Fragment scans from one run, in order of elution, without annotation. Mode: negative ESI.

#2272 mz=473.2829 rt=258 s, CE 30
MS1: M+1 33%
98.8681 [4]
258.8759 [3]
269.2129 [6]
276.8717 [3]
371.9577 [4]
427.4557 [4]
442.0820 [4]
473.2830 [100]

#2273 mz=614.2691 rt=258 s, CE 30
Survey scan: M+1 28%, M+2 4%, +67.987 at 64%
77.9317 [5]
151.9176 [5]
161.0539 [5]
197.2027 [4]
240.0956 [6]
279.3311 [5]
281.2487 [100]
305.0787 [7]
340.8598 [5]
478.2946 [42]

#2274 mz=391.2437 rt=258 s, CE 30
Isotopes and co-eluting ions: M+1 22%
85.1103 [13]
93.0126 [12]
102.9566 [26]
139.9713 [14]
158.1963 [13]
186.9292 [58]
186.9389 [100]
216.1706 [14]
254.9268 [50]
333.3316 [14]

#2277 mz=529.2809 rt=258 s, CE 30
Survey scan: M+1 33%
124.0169 [76]
198.0157 [78]
406.6646 [100]
409.6785 [79]

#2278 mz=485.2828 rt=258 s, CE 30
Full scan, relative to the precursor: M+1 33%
173.4859 [1]
485.2830 [100]

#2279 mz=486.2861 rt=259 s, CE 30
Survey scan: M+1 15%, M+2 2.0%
152.8696 [1]
191.7959 [1]
209.2178 [1]
228.8470 [1]
486.2864 [100]

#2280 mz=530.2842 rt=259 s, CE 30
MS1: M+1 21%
100.1051 [31]
103.8545 [33]
185.1618 [38]
252.7645 [39]
254.7176 [42]
295.6807 [37]
356.3787 [36]
398.7651 [34]
409.1030 [41]
420.4863 [49]
462.2992 [100]
508.1516 [40]
510.4113 [36]
511.2911 [38]

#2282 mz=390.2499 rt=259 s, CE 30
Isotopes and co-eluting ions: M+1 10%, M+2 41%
97.0555 [80]
174.8853 [70]
343.9317 [100]

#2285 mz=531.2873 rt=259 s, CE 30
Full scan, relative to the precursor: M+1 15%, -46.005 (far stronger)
125.0012 [14]
146.9383 [23]
157.0437 [14]
174.9562 [100]
190.9284 [42]
222.7720 [14]
242.9435 [37]
275.2866 [15]
356.8627 [15]
403.0403 [15]
485.2840 [17]

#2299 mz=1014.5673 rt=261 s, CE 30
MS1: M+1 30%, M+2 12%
105.9192 [79]
111.1038 [82]
118.0803 [92]
150.9269 [78]
164.1306 [100]
307.9545 [89]
815.7215 [97]
924.5279 [93]

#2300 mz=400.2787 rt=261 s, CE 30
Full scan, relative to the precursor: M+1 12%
97.0609 [90]
112.1457 [100]
142.1140 [100]
202.9192 [97]
237.2544 [89]
245.1653 [89]
249.9118 [85]
352.7633 [99]

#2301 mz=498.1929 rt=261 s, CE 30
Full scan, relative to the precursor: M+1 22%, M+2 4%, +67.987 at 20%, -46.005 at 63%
87.9157 [7]
99.9258 [52]
100.9336 [100]
101.9411 [10]
116.9281 [23]
136.0838 [9]
144.9233 [20]
146.9748 [16]
154.9439 [35]
155.9519 [52]
172.9548 [19]
190.9645 [29]
193.8905 [8]
246.0309 [8]
279.2340 [12]
381.1738 [21]
486.9209 [9]

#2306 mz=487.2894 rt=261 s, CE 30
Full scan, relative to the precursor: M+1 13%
85.0894 [5]
101.8614 [4]
264.8216 [4]
294.3023 [5]
350.8445 [9]
418.3762 [6]
487.2891 [100]

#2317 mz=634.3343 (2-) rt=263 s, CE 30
112.9855 [100]
120.3488 [10]
120.3845 [11]
127.2624 [10]
133.1906 [12]
138.7205 [11]
140.6504 [12]
173.4907 [57]
176.9608 [10]
199.5320 [11]
213.3461 [12]
225.5733 [10]
243.3562 [10]
380.5048 [12]
415.1814 [12]
514.0701 [11]
632.3837 [11]
736.5624 [12]
785.2590 [13]
1071.9840 [15]
1108.7279 [11]
1241.0702 [13]

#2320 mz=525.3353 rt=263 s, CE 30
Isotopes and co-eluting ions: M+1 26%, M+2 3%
78.9590 [100]
93.0335 [9]
93.9055 [9]
96.9694 [17]
165.9451 [11]
174.9557 [18]
198.0023 [9]
227.7864 [9]
233.9750 [12]
243.0320 [10]
304.9146 [10]
331.1347 [9]
407.8495 [12]
525.3356 [76]

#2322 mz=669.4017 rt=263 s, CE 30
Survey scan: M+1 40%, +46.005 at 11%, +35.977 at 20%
132.1391 [23]
135.9974 [22]
214.9800 [25]
242.1621 [24]
313.1037 [23]
330.8959 [26]
451.2329 [27]
669.4016 [100]

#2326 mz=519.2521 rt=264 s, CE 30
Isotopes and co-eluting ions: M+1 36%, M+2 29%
108.0878 [70]
147.1532 [69]
187.0081 [71]
246.9456 [90]
268.7221 [75]
383.2927 [100]
500.6897 [81]

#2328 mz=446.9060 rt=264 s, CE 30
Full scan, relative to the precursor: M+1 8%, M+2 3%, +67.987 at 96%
146.9608 [5]
174.9561 [100]
242.9438 [9]

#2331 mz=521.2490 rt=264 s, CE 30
112.9855 [100]
180.9729 [19]
248.8996 [3]
248.9602 [11]
338.8779 [5]

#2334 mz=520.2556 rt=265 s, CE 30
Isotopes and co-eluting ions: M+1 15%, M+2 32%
122.9444 [25]
152.9956 [100]
196.1411 [33]
200.0690 [27]
227.0413 [41]
268.7149 [27]
285.8906 [29]
304.7484 [27]

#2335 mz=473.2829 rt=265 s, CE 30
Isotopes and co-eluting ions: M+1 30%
234.7521 [4]
240.2301 [5]
256.1677 [4]
257.1351 [5]
269.2128 [5]
272.1817 [4]
308.7247 [4]
473.2827 [100]

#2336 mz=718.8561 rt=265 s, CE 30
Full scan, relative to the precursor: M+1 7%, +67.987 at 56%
145.0220 [11]
150.9098 [9]
174.9559 [70]
182.0368 [10]
240.0092 [11]
242.9437 [100]
276.0157 [9]
310.9319 [23]
343.8695 [11]
418.0299 [10]
526.1136 [11]
588.1710 [10]
666.9650 [10]
675.7318 [10]

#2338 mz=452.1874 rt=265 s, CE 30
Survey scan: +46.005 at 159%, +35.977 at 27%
99.9255 [64]
117.9362 [35]
150.1337 [14]
255.2333 [100]
272.1696 [16]
313.3893 [19]

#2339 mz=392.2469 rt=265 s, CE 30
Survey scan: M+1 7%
77.0802 [21]
86.0302 [19]
125.0364 [23]
131.1371 [19]
148.8244 [44]
148.8301 [100]
148.8374 [52]
148.8428 [46]
148.8487 [45]
163.9637 [18]
194.2193 [25]
350.7586 [23]
385.2133 [27]

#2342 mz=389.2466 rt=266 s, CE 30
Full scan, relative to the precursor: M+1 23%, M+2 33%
87.9563 [96]
98.0956 [99]
163.0078 [99]
283.9919 [100]

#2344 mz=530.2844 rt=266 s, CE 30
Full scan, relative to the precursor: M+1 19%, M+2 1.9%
86.0468 [34]
143.1653 [39]
189.9316 [48]
299.8261 [37]
462.3008 [100]

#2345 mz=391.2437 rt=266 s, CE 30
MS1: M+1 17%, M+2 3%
84.9645 [15]
102.9564 [27]
112.9853 [16]
117.9526 [15]
164.9725 [15]
186.9292 [79]
186.9388 [100]
203.2351 [14]
214.7911 [15]
254.9273 [43]
373.7584 [18]
383.0052 [16]
389.2074 [15]

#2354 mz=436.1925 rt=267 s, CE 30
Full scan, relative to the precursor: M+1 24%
77.9215 [29]
89.0881 [29]
99.9254 [43]
155.9516 [100]
167.7985 [27]
187.9415 [52]
227.2884 [30]
231.9320 [59]
407.0017 [40]
436.1915 [36]

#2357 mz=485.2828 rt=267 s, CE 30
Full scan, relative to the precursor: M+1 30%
112.9851 [1]
406.8879 [1]
485.2830 [100]

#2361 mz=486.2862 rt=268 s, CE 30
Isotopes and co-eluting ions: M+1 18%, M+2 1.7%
224.7949 [1]
399.2264 [1]
408.4429 [1]
422.8832 [1]
486.2863 [100]

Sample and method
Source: Helicoverpa armigera
Instrument: Thermo Fusion Tribrid Orbitrap
Medium: artificial diet
Method: negative mode
Time: mid response (12-24 h)
Material: whole larvae
Treatment: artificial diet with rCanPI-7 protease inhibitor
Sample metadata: sample source: Mid
Study: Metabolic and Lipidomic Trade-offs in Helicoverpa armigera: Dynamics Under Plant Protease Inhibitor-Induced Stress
